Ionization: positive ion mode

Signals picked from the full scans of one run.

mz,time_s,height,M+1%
849.691,202,5.1e3,-
846.570,202,4.8e3,-
650.323,202,4.8e3,-
887.782,202,4.4e3,-
639.027,202,4.1e3,99
573.130,202,3.5e3,-
566.806,202,1.9e4,-
679.760,202,1.6e4,-
679.560,202,1.1e4,29
942.892,202,7.7e3,66
485.832,202,6.3e3,-
849.439,202,5.9e3,-
940.404,202,5.7e3,-
641.580,202,5.4e3,63
687.352,202,4.3e3,-
279.092,203,8.3e3,19
257.138,203,4.2e3,-
888.003,203,3.6e3,-
572.960,203,3.6e3,-
697.337,203,8.3e3,129
341.131,203,3.7e3,-
566.311,203,4.6e3,-
830.458,204,1.5e4,-
922.506,204,1.2e4,-
922.619,204,1.1e4,-
755.239,204,8.2e3,-
922.842,204,7.3e3,-
692.301,204,5.5e3,-
274.198,204,3.1e3,-
830.354,204,1.7e4,-
922.395,204,8.8e3,92
830.760,204,6.5e3,-
922.951,204,4.1e3,-
922.168,204,3.5e3,-
933.064,204,7.3e3,-
584.352,205,7.3e3,84
933.178,205,6.9e3,-
991.499,205,6.3e3,-
359.183,205,4.9e3,-
521.941,205,4.5e3,-
220.026,205,7.8e3,-
626.324,205,5.2e3,-
625.727,205,4.7e3,-
538.269,205,4.4e3,49
782.152,205,4.3e3,-
782.401,205,4.0e3,-
519.294,205,4.0e3,56
654.344,205,2.1e4,-
202.017,205,1.6e4,-
653.942,205,1.3e4,27
817.428,205,8.0e3,-
625.926,205,7.9e3,-
545.119,205,7.7e3,-
654.744,205,7.2e3,-
521.769,205,4.1e3,66
817.918,205,3.8e3,-
661.729,205,3.7e3,-
551.607,205,3.2e3,-
203.063,206,1.5e4,-
545.455,206,1.5e4,-
545.284,206,1.4e4,61
654.544,206,1.3e4,-
388.192,206,9.3e3,46
817.666,206,6.2e3,-
661.934,206,3.4e3,-
279.092,206,7.8e3,20
805.588,206,9.0e3,-
805.788,206,5.9e3,-
804.984,206,4.3e3,77
256.958,206,3.3e3,-
805.391,207,7.7e3,-
805.182,207,6.5e3,33
637.861,207,5.6e3,113
813.626,207,3.1e3,-
655.850,207,3.5e3,68
813.425,207,3.0e3,-
255.942,207,1.2e4,-
231.907,207,6.0e3,-
236.999,207,5.5e3,-
257.975,207,4.2e3,-
703.578,207,4.1e3,-
154.004,208,3.5e3,-
237.002,208,5.4e3,-
126.990,208,4.3e3,-
810.671,208,3.1e3,-
648.539,208,6.8e3,-
648.742,208,6.6e3,-
273.951,208,4.4e3,-
648.947,208,4.4e3,-
573.280,208,3.9e3,62
648.340,208,3.8e3,-
540.619,208,3.2e3,75
218.151,209,6.2e3,-
600.309,209,5.0e3,-
540.786,209,4.3e3,-
600.504,209,3.7e3,-
600.104,209,3.1e3,-
184.002,209,1.3e4,-
304.248,209,9.9e3,19
272.936,209,7.8e3,-
229.139,209,4.8e3,-
112.978,209,1.6e4,-
126.994,209,4.5e3,-
218.977,210,3.9e3,-
104.008,210,3.4e3,-
331.208,210,1.1e4,18
272.933,210,8.9e3,-
218.974,210,4.3e3,-
371.264,211,3.4e3,-
188.918,211,1.1e4,-
101.950,211,9.1e3,-
280.096,211,8.2e3,-
273.953,211,6.5e3,-
255.945,211,1.5e4,-
733.385,211,3.5e3,-
733.589,212,6.8e3,-
733.784,212,6.7e3,-
733.988,212,5.0e3,-
661.576,212,3.9e3,-
916.979,212,3.0e3,-
551.481,212,3.8e3,-
520.247,212,3.5e3,64
622.918,212,8.0e3,-
623.124,212,6.9e3,-
622.717,212,4.9e3,-
623.326,212,4.6e3,-
661.373,212,3.4e3,-
623.523,212,3.1e3,-
171.148,213,1.7e4,9
544.027,213,8.1e3,-
724.699,213,6.5e3,101
543.780,213,6.5e3,79
719.371,213,4.6e3,106
570.755,213,4.0e3,-
340.830,213,5.0e3,62
689.881,214,8.8e3,53
689.631,214,6.2e3,117
678.775,214,5.0e3,-
678.971,214,4.2e3,-
847.963,214,3.8e3,71
816.595,214,3.4e3,-
761.582,214,3.1e3,-
689.875,214,7.8e3,59
617.304,214,3.4e3,-
779.409,214,1.3e4,45
780.402,214,5.8e3,-
594.541,214,5.0e3,-
594.290,214,4.2e3,71
648.765,214,3.8e3,66
779.397,214,1.2e4,139
177.949,215,5.3e3,-
236.999,215,5.0e3,-
698.353,215,6.3e3,-
248.210,215,4.1e3,-
698.104,216,6.3e3,51
697.854,216,4.4e3,-
930.468,216,4.4e3,-
695.881,216,8.9e3,69
476.906,216,6.1e3,-
706.868,216,3.9e3,89
970.922,216,3.9e3,-
241.203,216,3.2e3,-
613.341,216,3.1e3,-
714.859,216,4.0e3,79
607.552,217,8.9e3,-
607.302,217,5.8e3,95
810.065,217,4.2e3,-
584.568,217,4.1e3,45
809.399,217,3.8e3,51
584.318,217,3.8e3,84
608.058,217,3.2e3,-
217.104,217,4.4e3,-
621.806,217,3.6e3,-
149.059,217,1.5e4,10
295.048,217,4.4e3,-
782.573,217,3.3e3,-
874.073,218,1.9e4,133
525.652,218,9.7e3,-
665.297,218,7.6e3,125
517.261,218,6.8e3,-
532.639,218,6.6e3,-
521.858,218,6.5e3,-
532.441,218,5.5e3,-
894.381,218,4.3e3,-
517.863,218,3.8e3,-
660.053,218,3.6e3,-
870.077,218,3.5e3,-
675.034,218,3.4e3,-
894.713,218,3.2e3,-
876.409,218,3.1e3,-
525.455,218,2.0e4,-
665.546,218,1.1e4,42
868.754,218,1.1e4,149
652.066,218,1.0e4,64
651.816,218,7.7e3,116
517.662,218,6.9e3,-
522.056,218,6.2e3,-
886.724,218,5.2e3,138
881.400,218,5.2e3,148
661.806,218,5.0e3,-
